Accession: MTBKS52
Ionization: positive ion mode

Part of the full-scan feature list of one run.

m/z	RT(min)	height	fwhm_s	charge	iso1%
577.535	13.84	4.1e0	3	-	-
113.019	13.85	4.1e1	6	-	-
100.013	13.85	2.1e1	9	-	-
119.012	13.85	7.7e0	3	-	-
165.984	13.86	2.2e1	6	-	-
101.008	13.86	1.3e1	2	-	-
139.024	13.86	1.1e1	5	-	-
113.968	13.88	1.9e1	4	-	-
153.963	13.88	1.4e1	4	-	-
468.432	13.88	6.6e0	4	-	-
112.964	13.88	6.1e0	4	-	-
167.005	13.88	5.1e0	3	-	-
139.988	13.90	6.3e1	18	-	-
140.996	13.90	5.7e1	7	-	-
100.509	13.91	6.5e1	9	-	-
139.982	13.91	3.7e1	4	-	-
564.564	13.91	1.8e1	5	-	-
200.995	13.91	8.1e0	5	-	-
252.453	13.91	5.1e0	4	-	-
158.952	13.92	2.2e1	6	-	-
453.432	13.92	8.1e0	4	-	-
101.072	13.94	4.5e1	20	-	-
567.581	13.94	8.3e0	4	-	-
186.976	13.94	8.4e1	9	-	-
274.892	13.94	1.6e1	5	-	-
707.461	13.94	1.2e1	6	-	-
112.519	13.95	4.8e1	8	-	-
286.894	13.95	1.6e1	3	-	-
145.958	13.96	4.1e1	5	-	-
144.984	13.98	2.5e1	4	-	-
522.490	13.98	1.6e1	6	-	-
142.991	14.01	2.1e1	11	-	-
114.013	14.01	1.4e1	4	-	-
140.952	14.02	1.8e1	3	-	-
100.506	14.04	5.6e1	5	-	-
630.568	14.05	1.5e1	3	-	-
101.068	14.06	4.4e1	5	-	-
195.996	14.06	4.1e1	7	-	-
183.970	14.06	2.6e1	2	-	-
100.006	14.06	1.2e1	5	-	-
588.527	14.06	1.2e1	3	-	-
186.981	14.07	8.8e1	4	-	-
612.586	14.07	1.0e1	3	-	-
604.568	14.08	1.8e1	5	-	-
140.994	14.09	5.5e1	6	-	-
101.506	14.10	8.7e0	3	-	-
112.514	14.10	3.9e1	7	-	-
113.016	14.13	5.3e1	13	-	-
101.067	14.13	3.0e1	4	-	-
143.962	14.14	7.6e1	12	-	-
195.997	14.14	1.9e1	4	-	-
101.007	14.14	1.1e1	4	-	-
144.989	14.15	2.6e1	4	-	-
180.969	14.15	7.9e0	5	-	-
538.515	14.16	1.9e1	4	-	-
115.955	14.16	9.1e0	3	-	-
355.259	14.17	2.3e1	5	-	-
608.607	14.17	2.1e1	3	-	-
609.574	14.17	9.0e0	5	-	-
114.015	14.18	1.8e1	10	-	-
619.568	14.18	9.1e0	5	-	-
289.914	14.18	8.1e0	5	-	-
552.510	14.19	2.5e1	4	-	-
498.495	14.19	1.3e1	3	-	-
145.956	14.20	3.2e1	12	-	-
531.414	14.21	3.8e1	4	-	-
108.020	14.21	1.2e1	6	-	-
141.971	14.21	8.0e1	4	-	-
478.441	14.25	2.7e1	5	-	-
112.519	14.26	4.1e1	8	-	-
552.535	14.26	3.6e1	5	-	-
243.885	14.26	3.3e1	5	-	-
576.549	14.26	2.5e1	4	-	-
100.010	14.26	1.8e1	8	-	-
492.447	14.27	2.7e1	6	-	-
488.443	14.27	1.5e1	5	-	-
602.550	14.27	1.6e1	3	-	-
635.626	14.27	9.1e0	5	-	-
498.491	14.28	2.1e1	5	-	-
165.983	14.28	2.0e1	3	-	-
140.994	14.29	5.5e1	2	-	-
550.497	14.29	3.3e1	5	-	-
154.970	14.29	3.2e1	4	-	-
478.430	14.29	3.1e1	4	-	-
153.967	14.29	1.8e1	3	-	-
113.972	14.29	1.4e1	6	-	-
158.976	14.30	2.1e1	4	-	-
139.985	14.31	5.5e1	5	-	-
604.561	14.31	2.1e1	4	-	-
509.547	14.32	9.1e0	3	-	-
692.701	14.33	1.1e1	4	-	-
141.954	14.34	4.0e1	5	-	-
496.485	14.34	2.8e1	4	-	-
520.483	14.35	3.5e1	4	-	-
466.436	14.35	3.4e1	6	-	-
510.495	14.35	2.5e1	5	-	-
286.919	14.35	1.9e1	6	-	-
149.986	14.35	1.3e1	4	-	-
356.286	14.35	1.1e1	3	-	-
468.454	14.36	2.3e1	3	-	-
